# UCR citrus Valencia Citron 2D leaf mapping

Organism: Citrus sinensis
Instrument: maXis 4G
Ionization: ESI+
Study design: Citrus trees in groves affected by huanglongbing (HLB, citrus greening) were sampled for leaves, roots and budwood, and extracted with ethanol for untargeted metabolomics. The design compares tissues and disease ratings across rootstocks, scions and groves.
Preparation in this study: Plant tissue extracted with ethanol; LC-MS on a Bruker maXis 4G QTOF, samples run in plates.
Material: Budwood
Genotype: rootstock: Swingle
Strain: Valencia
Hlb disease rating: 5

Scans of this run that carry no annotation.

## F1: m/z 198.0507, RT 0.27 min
|M/Z|Relative intensity|
|---:|---:|
|128.015|0.094|
|128.986|0.040|
|129.020|0.051|
|130.009|0.038|
|131.021|0.061|
|138.052|0.099|
|145.051|0.040|
|151.034|0.043|
|152.019|0.063|
|158.032|0.061|
|169.042|0.099|
|170.032|0.083|
|174.021|0.087|
|176.007|0.040|
|177.045|0.105|
|182.087|0.054|
|186.045|0.087|
|187.050|0.072|
|190.018|0.051|
|191.035|0.069|
|192.039|0.051|
|198.052|1.000|

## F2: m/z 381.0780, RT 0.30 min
|M/Z|Relative intensity|
|---:|---:|
|116.070|0.139|
|117.074|0.017|
|133.049|0.023|
|136.078|0.019|
|148.035|0.015|
|150.041|0.015|
|162.059|0.013|
|175.054|0.016|
|176.070|0.033|
|189.033|0.020|
|189.050|0.023|
|195.012|0.019|
|199.048|0.016|
|220.115|0.017|
|221.125|0.015|
|228.989|0.014|
|246.057|0.026|
|250.106|0.014|
|264.076|0.025|
|264.115|0.014|
|314.963|0.016|
|381.078|1.000|

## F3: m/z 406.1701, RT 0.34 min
|M/Z|Relative intensity|
|---:|---:|
|135.066|0.051|
|150.091|1.000|
|151.093|0.105|
|168.100|0.703|
|215.015|0.438|

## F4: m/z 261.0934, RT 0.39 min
|M/Z|Relative intensity|
|---:|---:|
|87.055|0.020|
|116.041|0.024|
|116.075|0.021|
|130.121|0.059|
|139.001|0.022|
|140.042|0.027|
|171.085|0.023|
|174.034|0.023|
|198.989|0.039|
|200.037|0.021|
|201.056|0.036|
|206.052|0.033|
|214.064|0.029|
|217.001|0.022|
|218.055|0.031|
|227.064|0.032|
|229.049|0.062|
|243.048|0.041|
|243.096|0.042|
|244.117|0.025|
|259.097|0.077|
|261.093|1.000|

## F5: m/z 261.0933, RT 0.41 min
|M/Z|Relative intensity|
|---:|---:|
|127.036|0.060|
|130.122|0.080|
|131.049|0.064|
|156.069|0.038|
|174.039|0.037|
|187.045|0.044|
|187.111|0.050|
|188.975|0.052|
|189.057|0.041|
|199.015|0.043|
|216.034|0.092|
|217.031|0.049|
|230.057|0.065|
|243.046|0.130|
|243.096|0.052|
|244.080|0.045|
|245.009|0.058|
|245.070|0.072|
|251.049|0.041|
|259.100|0.097|
|259.174|0.043|
|261.093|1.000|

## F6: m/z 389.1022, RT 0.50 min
|M/Z|Relative intensity|
|---:|---:|
|101.058|0.099|
|122.069|0.072|
|140.079|0.090|
|150.088|0.088|
|170.999|0.099|
|171.039|0.142|
|177.053|0.168|
|189.005|0.144|
|189.062|0.064|
|209.026|0.112|
|221.021|0.081|
|226.101|0.077|
|245.026|0.066|
|256.048|0.094|
|285.082|0.066|
|313.068|0.101|
|322.071|0.105|
|323.062|0.074|
|324.030|0.090|
|341.072|0.074|
|344.148|0.085|
|389.102|1.000|

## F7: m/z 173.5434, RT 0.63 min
|M/Z|Relative intensity|
|---:|---:|
|125.982|0.074|
|126.976|0.074|
|129.019|0.074|
|133.019|0.042|
|139.001|0.083|
|141.016|0.070|
|146.060|0.070|
|148.039|0.077|
|150.013|0.157|
|152.040|0.099|
|153.028|0.157|
|153.957|0.067|
|155.071|0.045|
|157.047|0.070|
|158.995|0.099|
|161.010|0.051|
|162.036|0.391|
|164.990|0.070|
|167.946|0.080|
|171.039|1.000|

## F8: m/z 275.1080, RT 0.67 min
|M/Z|Relative intensity|
|---:|---:|
|142.085|0.044|
|143.116|0.034|
|145.034|0.037|
|157.032|0.045|
|175.071|0.034|
|177.057|0.028|
|177.126|0.034|
|179.067|0.044|
|185.037|0.042|
|194.952|0.031|
|209.015|0.028|
|227.968|0.028|
|229.084|0.079|
|232.079|0.058|
|234.950|0.089|
|240.943|0.031|
|245.062|0.035|
|255.063|0.028|
|256.103|0.031|
|257.966|0.032|
|259.094|0.035|
|275.110|1.000|

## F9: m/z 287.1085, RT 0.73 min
|M/Z|Relative intensity|
|---:|---:|
|85.026|0.082|
|140.068|0.125|
|150.008|0.102|
|151.022|0.082|
|187.023|0.098|
|188.041|0.079|
|191.005|0.082|
|196.056|0.098|
|202.032|0.105|
|206.044|0.105|
|224.989|0.085|
|229.083|0.157|
|237.030|0.180|
|239.021|0.095|
|244.023|0.092|
|245.063|0.089|
|245.101|0.134|
|257.036|0.111|
|262.946|0.134|
|271.031|0.118|
|279.001|0.115|
|287.110|1.000|

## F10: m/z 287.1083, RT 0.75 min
|M/Z|Relative intensity|
|---:|---:|
|106.024|0.156|
|112.076|0.193|
|124.037|0.475|
|131.051|0.110|
|134.940|0.096|
|140.068|0.213|
|141.081|0.110|
|158.014|0.103|
|172.980|0.086|
|179.084|0.083|
|186.023|0.130|
|195.057|0.103|
|221.064|0.106|
|223.037|0.183|
|229.086|0.133|
|237.055|0.090|
|244.991|0.106|
|245.099|0.120|
|250.064|0.136|
|267.054|0.086|
|279.068|0.133|
|287.107|1.000|

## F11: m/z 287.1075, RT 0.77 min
|M/Z|Relative intensity|
|---:|---:|
|81.034|0.083|
|124.040|0.381|
|128.075|0.077|
|135.121|0.086|
|140.069|0.106|
|145.036|0.074|
|153.039|0.106|
|154.045|0.121|
|159.038|0.077|
|169.042|0.065|
|175.016|0.068|
|214.010|0.115|
|214.979|0.080|
|229.082|0.100|
|242.040|0.127|
|243.044|0.121|
|244.934|0.165|
|249.019|0.097|
|250.069|0.071|
|264.059|0.074|
|285.014|0.089|
|287.107|1.000|

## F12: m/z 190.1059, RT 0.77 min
|M/Z|Relative intensity|
|---:|---:|
|115.038|0.134|
|132.087|0.138|
|144.066|0.091|
|144.099|0.302|
|145.011|0.099|
|145.056|0.103|
|148.083|0.216|
|150.991|0.103|
|160.075|1.000|
|161.078|0.108|
|161.131|0.073|
|161.945|0.060|
|190.108|0.354|

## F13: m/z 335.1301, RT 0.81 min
|M/Z|Relative intensity|
|---:|---:|
|85.027|0.023|
|97.102|0.021|
|116.925|0.016|
|128.039|0.019|
|140.103|0.019|
|144.100|0.031|
|145.107|0.024|
|172.094|0.027|
|173.072|0.037|
|196.916|0.016|
|199.024|0.019|
|205.062|0.031|
|234.089|0.017|
|241.060|0.019|
|244.100|0.021|
|244.981|0.019|
|279.028|0.018|
|279.103|0.018|
|294.917|0.046|
|333.048|0.017|
|333.117|0.115|
|335.130|1.000|

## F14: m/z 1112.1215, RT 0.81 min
|M/Z|Relative intensity|
|---:|---:|
|148.074|0.060|
|160.075|0.375|
|191.116|1.000|
|192.120|0.106|

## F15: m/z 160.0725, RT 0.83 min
|M/Z|Relative intensity|
|---:|---:|
|113.961|0.036|
|114.049|0.065|
|116.067|0.217|
|116.972|0.067|
|117.028|0.053|
|118.944|0.053|
|119.048|0.053|
|132.081|0.049|
|134.940|0.045|
|141.951|0.031|
|142.052|0.072|
|160.073|1.000|

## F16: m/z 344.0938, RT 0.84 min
|M/Z|Relative intensity|
|---:|---:|
|81.029|0.051|
|124.026|0.069|
|138.052|0.723|
|151.080|0.069|
|152.045|0.075|
|167.035|0.065|
|171.036|0.049|
|182.043|0.421|
|187.010|0.059|
|193.041|0.055|
|203.001|0.051|
|217.087|0.061|
|233.059|0.061|
|239.104|0.104|
|242.902|0.049|
|245.066|0.047|
|253.256|0.057|
|274.984|0.049|
|301.085|0.071|
|333.072|0.051|
|342.118|0.165|
|344.093|1.000|

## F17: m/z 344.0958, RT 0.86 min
|M/Z|Relative intensity|
|---:|---:|
|113.036|0.055|
|138.051|0.388|
|147.062|0.049|
|149.075|0.065|
|150.085|0.047|
|155.930|0.059|
|177.059|0.053|
|179.034|0.059|
|182.038|0.291|
|183.063|0.083|
|184.054|0.079|
|185.042|0.110|
|193.110|0.047|
|202.966|0.057|
|203.045|0.047|
|216.051|0.055|
|227.065|0.067|
|281.045|0.049|
|301.025|0.073|
|334.913|0.049|
|342.115|0.159|
|344.092|1.000|

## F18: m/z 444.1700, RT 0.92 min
|M/Z|Relative intensity|
|---:|---:|
|127.039|0.052|
|132.079|0.049|
|135.969|0.054|
|136.060|1.000|
|137.061|0.065|
|145.051|0.051|
|147.062|0.092|
|167.066|0.084|
|197.072|0.076|
|231.047|0.075|
|231.931|0.052|
|245.071|0.057|
|256.013|0.052|
|280.139|0.051|
|281.021|0.051|
|282.128|0.048|
|285.972|0.052|
|287.091|0.052|
|324.111|0.073|
|442.090|0.070|
|442.136|0.100|
|444.173|0.740|

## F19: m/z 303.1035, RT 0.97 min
|M/Z|Relative intensity|
|---:|---:|
|141.050|0.035|
|141.098|0.042|
|151.968|0.050|
|156.063|0.064|
|162.068|0.059|
|162.986|0.042|
|176.069|0.035|
|185.013|0.042|
|193.040|0.074|
|201.054|0.061|
|213.037|0.039|
|217.084|0.035|
|229.050|0.077|
|235.033|0.042|
|241.113|0.082|
|255.032|0.046|
|259.095|0.261|
|260.096|0.041|
|281.039|0.070|
|288.113|0.042|
|301.123|0.118|
|303.103|1.000|

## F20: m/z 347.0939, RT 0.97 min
|M/Z|Relative intensity|
|---:|---:|
|109.037|0.069|
|121.026|0.101|
|133.104|0.067|
|151.038|0.063|
|154.057|0.059|
|165.078|0.055|
|184.043|0.065|
|204.055|0.063|
|209.047|0.061|
|218.990|0.067|
|221.055|0.063|
|222.061|0.057|
|231.938|0.072|
|235.027|0.063|
|243.170|0.095|
|247.140|0.084|
|267.002|0.112|
|273.071|0.084|
|303.098|0.200|
|329.153|0.065|
|345.199|0.097|
|347.095|1.000|

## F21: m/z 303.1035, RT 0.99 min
|M/Z|Relative intensity|
|---:|---:|
|152.047|0.018|
|156.065|0.028|
|177.057|0.043|
|184.062|0.022|
|227.065|0.018|
|230.087|0.026|
|259.096|0.105|
|301.124|0.442|
|303.103|1.000|

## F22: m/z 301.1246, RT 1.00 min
|M/Z|Relative intensity|
|---:|---:|
|81.071|0.023|
|91.039|0.021|
|129.056|0.037|
|131.020|0.022|
|132.104|0.024|
|139.048|0.025|
|140.014|0.017|
|146.018|0.019|
|185.081|0.020|
|186.117|0.019|
|210.094|0.017|
|219.978|0.021|
|231.094|0.019|
|237.865|0.017|
|259.096|0.022|
|271.031|0.022|
|277.024|0.031|
|277.053|0.019|
|285.044|0.026|
|287.068|0.026|
|299.086|0.021|
|301.126|1.000|

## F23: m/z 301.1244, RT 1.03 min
|M/Z|Relative intensity|
|---:|---:|
|86.094|0.072|
|97.027|0.075|
|125.071|0.078|
|130.060|0.075|
|146.062|0.092|
|148.047|0.081|
|150.087|0.095|
|164.070|0.067|
|177.010|0.067|
|180.075|0.067|
|208.077|0.117|
|217.044|0.109|
|218.044|0.070|
|234.247|0.084|
|259.085|0.095|
|259.109|0.075|
|263.009|0.078|
|267.060|0.075|
|269.285|0.081|
|279.071|0.081|
|299.111|0.078|
|301.124|1.000|

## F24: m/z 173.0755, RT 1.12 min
|M/Z|Relative intensity|
|---:|---:|
|84.961|0.083|
|127.070|1.000|
|136.073|0.041|
|143.995|0.043|
|150.071|0.620|
|161.048|0.100|
|173.077|0.048|

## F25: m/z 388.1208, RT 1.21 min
|M/Z|Relative intensity|
|---:|---:|
|85.026|0.238|
|93.055|0.163|
|120.081|0.159|
|140.035|1.000|
|143.043|0.203|
|163.034|0.383|
|177.052|0.273|
|193.087|0.198|
|198.015|0.159|
|203.072|0.167|
|209.093|0.260|
|210.113|0.220|
|217.122|0.207|
|228.121|0.445|
|231.054|0.207|
|232.070|0.167|
|239.057|0.291|
|245.099|0.181|
|249.068|0.211|
|266.072|0.264|
|284.071|0.242|
|388.124|0.339|

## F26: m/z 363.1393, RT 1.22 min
|M/Z|Relative intensity|
|---:|---:|
|86.034|0.316|
|109.085|0.060|
|115.034|0.050|
|151.036|0.134|
|152.041|0.053|
|155.071|0.111|
|174.054|0.060|
|175.081|0.057|
|206.039|0.065|
|232.100|0.122|
|237.029|0.058|
|260.099|0.196|
|275.106|0.114|
|278.112|1.000|
|279.121|0.131|
|304.093|0.744|
|305.095|0.083|
|315.121|0.053|
|317.095|0.052|
|318.121|0.072|
|361.108|0.636|
|363.141|0.671|

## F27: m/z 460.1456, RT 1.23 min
|M/Z|Relative intensity|
|---:|---:|
|97.029|0.135|
|127.036|0.245|
|132.077|0.132|
|145.050|0.223|
|149.059|0.245|
|166.090|0.399|
|177.052|0.223|
|183.065|0.216|
|195.065|0.344|
|212.092|0.813|
|236.028|0.143|
|243.055|0.154|
|255.077|0.264|
|273.089|0.139|
|274.110|0.161|
|281.115|0.139|
|332.145|0.132|
|431.093|0.146|
|448.205|0.154|
|457.163|0.168|
|458.168|0.370|
|460.149|1.000|

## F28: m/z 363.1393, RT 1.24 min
|M/Z|Relative intensity|
|---:|---:|
|85.028|0.069|
|86.033|0.146|
|119.086|0.057|
|127.034|0.077|
|147.039|0.056|
|151.042|0.065|
|184.063|0.076|
|203.068|0.054|
|219.005|0.048|
|220.929|0.054|
|226.027|0.054|
|232.055|0.072|
|235.018|0.049|
|257.091|0.062|
|260.100|0.060|
|278.112|0.290|
|279.121|0.050|
|304.092|0.356|
|317.118|0.164|
|335.106|0.057|
|361.108|1.000|
|363.142|0.334|

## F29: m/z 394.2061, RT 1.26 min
|M/Z|Relative intensity|
|---:|---:|
|105.021|0.113|
|145.046|0.136|
|147.047|0.098|
|151.035|0.091|
|153.056|0.094|
|186.055|0.091|
|189.077|0.185|
|218.081|0.089|
|232.068|0.123|
|232.098|0.406|
|233.102|0.102|
|234.074|0.134|
|260.130|0.096|
|290.159|0.132|
|308.168|0.662|
|328.193|0.091|
|361.174|0.100|
|376.232|0.125|
|378.249|0.117|
|392.107|0.100|
|392.190|0.204|
|394.207|1.000|

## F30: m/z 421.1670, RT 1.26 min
|M/Z|Relative intensity|
|---:|---:|
|83.049|0.040|
|91.052|0.032|
|97.029|0.055|
|109.101|0.035|
|124.089|0.046|
|128.070|0.047|
|137.057|0.054|
|141.015|0.033|
|147.042|0.038|
|148.071|0.040|
|153.092|0.049|
|160.020|0.033|
|166.088|0.042|
|209.034|0.041|
|212.147|0.036|
|240.101|0.038|
|258.181|0.046|
|267.066|0.033|
|323.326|0.035|
|342.075|0.041|
|419.150|0.146|
|421.167|1.000|

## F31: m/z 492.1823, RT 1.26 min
|M/Z|Relative intensity|
|---:|---:|
|85.028|0.064|
|86.033|0.104|
|151.111|0.068|
|175.073|0.056|
|177.054|0.075|
|232.109|0.137|
|258.084|0.182|
|260.099|0.376|
|261.103|0.099|
|265.080|0.051|
|273.088|0.070|
|278.109|0.210|
|286.080|0.469|
|328.111|0.066|
|352.185|0.050|
|407.155|0.594|
|408.157|0.086|
|433.128|0.076|
|489.193|0.116|
|490.144|0.079|
|490.192|0.264|
|492.181|1.000|

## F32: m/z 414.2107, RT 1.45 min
|M/Z|Relative intensity|
|---:|---:|
|85.026|0.082|
|110.060|0.059|
|112.070|0.065|
|119.066|0.082|
|122.064|0.079|
|124.992|0.058|
|130.085|0.323|
|145.044|0.093|
|149.096|0.085|
|149.127|0.080|
|167.071|0.078|
|174.075|0.626|
|177.052|0.434|
|213.114|0.089|
|245.102|0.154|
|252.123|0.094|
|396.159|0.066|
|396.200|0.097|
|412.121|0.087|
|412.158|0.124|
|412.191|0.099|
|414.210|1.000|

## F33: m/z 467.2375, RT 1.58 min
|M/Z|Relative intensity|
|---:|---:|
|85.030|0.120|
|105.043|0.068|
|117.037|0.056|
|127.037|0.117|
|139.038|0.076|
|150.095|0.096|
|152.070|0.083|
|154.050|0.091|
|155.079|0.057|
|160.077|0.190|
|166.083|0.077|
|169.131|0.062|
|188.040|0.060|
|195.081|0.063|
|199.079|0.073|
|202.087|0.056|
|220.098|0.127|
|239.125|0.111|
|285.194|0.056|
|329.052|0.077|
|415.160|0.063|
|467.235|1.000|

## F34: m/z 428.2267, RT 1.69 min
|M/Z|Relative intensity|
|---:|---:|
|86.098|0.042|
|128.070|0.319|
|142.085|0.229|
|149.057|0.067|
|150.076|0.279|
|167.071|0.067|
|177.053|0.047|
|188.090|1.000|
|189.094|0.051|
|222.110|0.081|
|295.112|0.187|
|366.222|0.044|
|410.217|0.080|
|428.228|0.805|

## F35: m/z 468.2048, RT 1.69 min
|M/Z|Relative intensity|
|---:|---:|
|83.050|0.286|
|120.080|0.231|
|141.085|0.198|
|163.053|0.223|
|177.054|0.249|
|202.105|0.989|
|220.118|0.315|
|234.075|0.428|
|234.100|0.249|
|287.043|0.194|
|306.062|0.194|
|306.132|0.557|
|307.096|0.223|
|307.123|0.209|
|328.135|0.527|
|346.157|0.531|
|364.161|1.000|
|365.165|0.447|
|443.060|0.341|
|465.173|0.223|
|466.235|0.253|
|468.203|0.483|

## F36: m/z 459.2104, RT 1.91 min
|M/Z|Relative intensity|
|---:|---:|
|112.075|0.069|
|152.066|0.146|
|169.097|0.131|
|170.087|0.049|
|177.053|0.240|
|193.042|0.056|
|207.064|0.051|
|208.096|0.087|
|209.040|0.048|
|213.077|0.048|
|217.856|0.047|
|249.074|0.048|
|258.098|0.049|
|272.103|0.085|
|281.174|0.048|
|289.052|0.101|
|353.152|0.053|
|371.174|0.048|
|413.176|0.140|
|457.167|0.595|
|457.220|0.168|
|459.210|1.000|

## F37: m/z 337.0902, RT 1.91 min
|M/Z|Relative intensity|
|---:|---:|
|124.073|0.101|
|129.103|0.056|
|147.044|0.080|
|167.068|0.089|
|177.003|0.066|
|178.054|0.118|
|185.042|0.125|
|195.101|0.054|
|215.094|0.054|
|224.094|0.059|
|225.046|0.099|
|259.968|0.057|
|272.948|0.054|
|295.368|0.057|
|303.132|0.056|
|308.068|0.063|
|316.093|0.085|
|317.108|0.111|
|324.094|0.077|
|326.143|0.057|
|335.200|0.064|
|337.094|1.000|

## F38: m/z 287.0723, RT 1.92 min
|M/Z|Relative intensity|
|---:|---:|
|89.100|0.062|
|119.050|0.047|
|133.102|0.119|
|199.079|0.054|
|208.068|0.063|
|224.080|0.050|
|225.167|0.050|
|229.293|0.052|
|230.150|0.050|
|240.060|0.054|
|241.072|0.056|
|243.106|0.076|
|265.064|0.069|
|267.183|0.183|
|268.063|0.060|
|268.189|0.080|
|275.060|0.062|
|285.066|0.088|
|285.092|0.056|
|285.184|0.065|
|285.203|0.050|
|287.073|1.000|

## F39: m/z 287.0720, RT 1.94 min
|M/Z|Relative intensity|
|---:|---:|
|119.087|0.096|
|127.033|0.081|
|137.029|0.096|
|141.094|0.079|
|144.066|0.098|
|150.126|0.076|
|166.074|0.076|
|181.120|0.110|
|203.023|0.096|
|203.928|0.096|
|205.039|0.096|
|207.059|0.124|
|225.072|0.084|
|230.077|0.090|
|235.072|0.101|
|242.043|0.110|
|266.077|0.098|
|267.082|0.090|
|267.103|0.093|
|270.149|0.084|
|285.193|0.177|
|287.074|1.000|

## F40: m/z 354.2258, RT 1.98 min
|M/Z|Relative intensity|
|---:|---:|
|119.054|0.050|
|127.032|0.054|
|130.056|0.074|
|130.085|1.000|
|131.089|0.088|
|145.052|0.044|
|162.096|0.068|
|169.083|0.048|
|177.053|0.044|
|181.043|0.045|
|199.017|0.045|
|202.055|0.054|
|207.063|0.109|
|210.117|0.055|
|231.041|0.068|
|234.033|0.043|
|249.274|0.043|
|307.019|0.068|
|321.055|0.055|
|334.060|0.045|
|352.111|0.044|
|354.226|0.766|

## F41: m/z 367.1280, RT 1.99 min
|M/Z|Relative intensity|
|---:|---:|
|97.061|0.067|
|120.073|0.077|
|133.102|0.053|
|137.057|0.055|
|147.043|1.000|
|148.045|0.081|
|149.133|0.050|
|159.113|0.055|
|164.012|0.063|
|175.085|0.158|
|192.170|0.048|
|203.078|0.108|
|205.122|0.064|
|206.079|0.071|
|207.059|0.164|
|221.090|0.205|
|238.076|0.050|
|322.104|0.068|
|325.040|0.054|
|365.079|0.050|
|365.124|0.081|
|367.131|0.156|

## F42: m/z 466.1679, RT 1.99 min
|M/Z|Relative intensity|
|---:|---:|
|127.022|0.216|
|127.040|0.216|
|136.035|0.178|
|149.097|0.711|
|167.104|0.457|
|177.053|0.274|
|197.119|0.207|
|205.051|0.183|
|215.124|0.361|
|219.064|0.183|
|223.052|0.188|
|237.032|0.183|
|242.106|0.284|
|311.146|0.216|
|378.155|0.312|
|419.187|0.293|
|422.178|0.264|
|463.119|0.240|
|463.177|0.515|
|464.127|0.192|
|464.177|0.476|
|466.171|1.000|

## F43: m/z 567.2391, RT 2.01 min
|M/Z|Relative intensity|
|---:|---:|
|111.080|0.088|
|147.028|0.060|
|147.081|0.072|
|259.116|0.227|
|260.130|0.064|
|281.102|0.090|
|284.110|0.061|
|299.112|0.146|
|302.117|0.061|
|310.088|0.061|
|313.067|0.070|
|317.123|0.138|
|404.146|0.088|
|439.181|0.242|
|440.165|0.098|
|481.202|0.577|
|482.206|0.085|
|503.191|0.089|
|565.157|0.141|
|565.209|0.081|
|565.246|0.068|
|567.238|1.000|

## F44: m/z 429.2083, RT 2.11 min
|M/Z|Relative intensity|
|---:|---:|
|98.973|0.020|
|145.051|0.024|
|147.084|0.024|
|166.039|0.024|
|171.044|0.030|
|178.065|0.036|
|185.129|0.024|
|243.092|0.021|
|264.000|0.021|
|287.107|0.122|
|290.060|0.030|
|309.109|0.021|
|318.090|0.026|
|345.097|0.036|
|346.653|0.023|
|389.165|0.021|
|391.068|0.023|
|410.197|0.033|
|426.143|0.022|
|427.154|0.065|
|427.194|0.336|
|429.209|1.000|

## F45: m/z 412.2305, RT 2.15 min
|M/Z|Relative intensity|
|---:|---:|
|97.027|0.116|
|121.062|0.217|
|128.069|0.516|
|131.033|0.094|
|142.083|0.293|
|145.050|0.160|
|149.094|0.254|
|159.029|0.221|
|162.053|0.247|
|177.062|0.114|
|188.090|0.998|
|189.087|0.118|
|190.107|0.344|
|219.020|0.094|
|231.161|0.092|
|243.041|0.101|
|249.063|0.116|
|297.105|0.109|
|371.170|0.204|
|410.105|0.865|
|410.190|0.136|
|412.231|1.000|

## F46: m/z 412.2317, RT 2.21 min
|M/Z|Relative intensity|
|---:|---:|
|128.069|0.167|
|142.085|0.126|
|151.071|0.042|
|188.091|1.000|
|189.092|0.060|
|412.229|0.619|

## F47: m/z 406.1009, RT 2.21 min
|M/Z|Relative intensity|
|---:|---:|
|85.027|0.197|
|127.038|0.203|
|129.049|0.084|
|137.094|0.108|
|152.986|0.088|
|153.021|0.309|
|157.118|0.084|
|188.995|0.089|
|225.148|0.114|
|234.986|0.099|
|237.027|0.082|
|261.055|0.188|
|270.058|0.149|
|287.003|0.129|
|303.080|0.095|
|325.069|0.141|
|333.079|0.212|
|344.018|0.082|
|359.038|0.114|
|377.012|0.080|
|377.053|0.123|
|406.099|1.000|

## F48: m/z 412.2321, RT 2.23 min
|M/Z|Relative intensity|
|---:|---:|
|127.037|0.254|
|128.070|0.329|
|128.107|0.220|
|142.087|0.318|
|145.046|0.318|
|167.116|0.202|
|188.088|0.613|
|189.090|0.306|
|224.086|0.220|
|231.095|0.202|
|242.097|0.220|
|248.132|0.220|
|251.129|0.197|
|261.078|0.202|
|279.078|0.208|
|347.129|0.260|
|366.102|0.249|
|369.029|0.254|
|392.102|0.197|
|393.139|0.393|
|410.172|0.364|
|412.227|1.000|

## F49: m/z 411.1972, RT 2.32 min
|M/Z|Relative intensity|
|---:|---:|
|121.063|0.070|
|128.069|0.448|
|149.097|0.043|
|149.140|0.060|
|176.996|0.056|
|188.092|0.926|
|189.071|0.055|
|189.094|0.069|
|225.001|0.056|
|229.139|0.062|
|247.135|0.050|
|277.082|0.084|
|289.125|0.048|
|304.113|0.048|
|307.119|0.059|
|323.144|0.043|
|327.076|0.043|
|329.089|0.077|
|402.140|0.060|
|409.178|0.056|
|409.199|0.081|
|411.199|1.000|

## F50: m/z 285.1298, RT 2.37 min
|M/Z|Relative intensity|
|---:|---:|
|119.085|0.091|
|121.023|0.067|
|121.102|0.074|
|123.857|0.071|
|127.087|0.071|
|128.982|0.081|
|157.098|0.067|
|159.011|0.069|
|159.074|0.076|
|163.047|0.079|
|177.011|0.118|
|197.058|0.084|
|225.006|0.076|
|225.101|0.086|
|232.769|0.084|
|233.079|0.069|
|242.080|0.113|
|252.121|0.126|
|264.085|0.086|
|264.107|0.074|
|274.087|0.170|
|285.129|1.000|

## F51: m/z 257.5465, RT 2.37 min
|M/Z|Relative intensity|
|---:|---:|
|119.083|0.317|
|142.081|0.246|
|153.088|0.747|
|158.983|0.387|
|173.020|0.282|
|187.062|0.232|
|189.051|0.387|
|195.020|0.232|
|200.006|0.366|
|203.067|0.338|
|205.043|0.500|
|217.084|0.289|
|221.142|0.275|
|226.068|0.479|
|227.066|0.556|
|229.052|1.000|
|241.087|0.239|
|243.053|0.239|
|243.093|0.373|
|244.997|0.408|
|245.110|0.253|
|254.039|0.697|

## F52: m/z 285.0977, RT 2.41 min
|M/Z|Relative intensity|
|---:|---:|
|98.975|0.378|
|137.099|0.333|
|143.076|0.355|
|159.000|0.500|
|161.095|0.633|
|161.134|0.333|
|173.128|0.345|
|179.116|0.411|
|199.111|0.467|
|202.108|0.333|
|206.045|0.422|
|219.015|0.522|
|229.121|0.345|
|233.070|0.700|
|237.080|0.389|
|242.081|0.955|
|243.075|0.355|
|243.108|0.333|
|252.112|0.322|
|253.076|0.545|
|275.092|0.355|
|285.095|1.000|

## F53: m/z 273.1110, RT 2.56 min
|M/Z|Relative intensity|
|---:|---:|
|119.080|0.092|
|125.021|0.092|
|174.070|0.118|
|183.136|0.098|
|185.977|0.092|
|190.986|0.101|
|202.084|0.103|
|207.142|0.089|
|213.083|0.083|
|229.084|0.161|
|233.045|0.101|
|234.954|0.086|
|243.082|0.106|
|251.077|0.098|
|252.105|0.083|
|259.097|0.089|
|260.043|0.161|
|260.107|0.247|
|265.127|0.092|
|267.081|0.155|
|269.051|1.000|
|269.111|0.164|

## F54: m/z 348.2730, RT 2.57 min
|M/Z|Relative intensity|
|---:|---:|
|95.053|0.016|
|95.083|0.019|
|119.085|0.041|
|135.118|0.018|
|145.099|0.026|
|162.052|0.017|
|204.100|0.016|
|207.062|0.017|
|219.016|0.041|
|241.033|0.021|
|273.072|0.043|
|294.245|0.042|
|312.256|0.055|
|316.066|0.018|
|319.075|0.021|
|328.081|0.071|
|328.246|0.021|
|330.263|0.081|
|331.200|0.016|
|346.257|0.141|
|346.661|0.018|
|348.273|1.000|

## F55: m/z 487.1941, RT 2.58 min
|M/Z|Relative intensity|
|---:|---:|
|105.018|0.079|
|109.031|0.060|
|145.023|0.114|
|147.121|0.092|
|151.045|0.057|
|175.109|0.076|
|177.050|0.184|
|207.066|0.074|
|207.137|0.150|
|223.096|0.065|
|223.141|0.074|
|231.048|0.093|
|249.075|0.080|
|328.152|0.212|
|329.150|0.078|
|336.120|0.058|
|425.201|0.162|
|469.184|0.233|
|470.178|0.106|
|484.216|1.000|
|485.108|0.237|
|485.221|0.394|

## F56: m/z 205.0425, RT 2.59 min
|M/Z|Relative intensity|
|---:|---:|
|95.083|0.069|
|97.027|0.059|
|98.975|0.102|
|105.068|0.356|
|127.040|0.079|
|134.998|0.077|
|135.044|0.087|
|149.015|0.054|
|158.988|0.079|
|171.052|0.374|
|173.005|0.057|
|175.041|0.057|
|177.008|0.109|
|177.165|0.069|
|180.050|0.064|
|183.045|0.072|
|184.978|0.116|
|192.051|0.097|
|197.047|0.153|
|200.826|0.057|
|202.989|0.181|
|205.045|1.000|

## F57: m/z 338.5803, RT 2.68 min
|M/Z|Relative intensity|
|---:|---:|
|81.032|0.134|
|111.919|0.170|
|143.069|0.129|
|147.121|0.166|
|158.077|0.138|
|159.059|0.143|
|161.096|0.138|
|176.107|0.129|
|177.004|0.318|
|219.015|0.198|
|223.102|0.138|
|238.082|0.134|
|262.094|0.134|
|271.058|1.000|
|273.062|0.152|
|273.091|0.143|
|287.130|0.129|
|303.077|0.240|
|315.142|0.166|
|316.085|0.180|
|319.066|0.143|
|328.113|0.143|

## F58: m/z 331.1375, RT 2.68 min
|M/Z|Relative intensity|
|---:|---:|
|85.030|0.112|
|98.973|0.146|
|121.100|0.164|
|127.040|0.079|
|143.001|0.130|
|169.072|0.085|
|185.027|0.081|
|203.020|0.126|
|208.005|0.076|
|211.054|0.088|
|219.020|0.119|
|225.145|0.088|
|229.124|0.088|
|237.017|0.103|
|242.029|0.085|
|250.105|0.106|
|271.058|1.000|
|272.065|0.321|
|274.095|0.101|
|295.127|0.083|
|309.056|0.110|
|329.099|0.103|

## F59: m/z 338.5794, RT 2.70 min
|M/Z|Relative intensity|
|---:|---:|
|95.085|0.538|
|97.028|1.000|
|143.000|0.431|
|149.000|0.431|
|152.114|0.431|
|179.074|0.461|
|181.051|0.446|
|182.124|0.446|
|219.022|0.615|
|247.089|0.477|
|252.111|0.461|
|259.073|0.554|
|265.854|0.538|
|277.008|0.754|
|295.099|0.507|
|297.076|0.523|
|305.015|0.492|
|305.056|0.554|
|306.105|0.707|
|309.064|0.861|
|315.067|0.784|
|318.067|0.907|

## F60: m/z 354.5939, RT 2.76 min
|M/Z|Relative intensity|
|---:|---:|
|79.049|0.134|
|137.058|0.153|
|153.018|0.599|
|165.991|0.122|
|177.050|0.431|
|201.007|0.126|
|203.041|0.282|
|214.110|0.137|
|221.033|0.256|
|229.174|0.122|
|233.014|0.115|
|237.027|0.195|
|273.060|0.118|
|281.012|0.126|
|301.064|0.134|
|303.088|0.599|
|325.073|0.607|
|334.078|0.752|
|335.095|0.156|
|343.088|1.000|
|344.090|0.118|
|352.092|0.126|
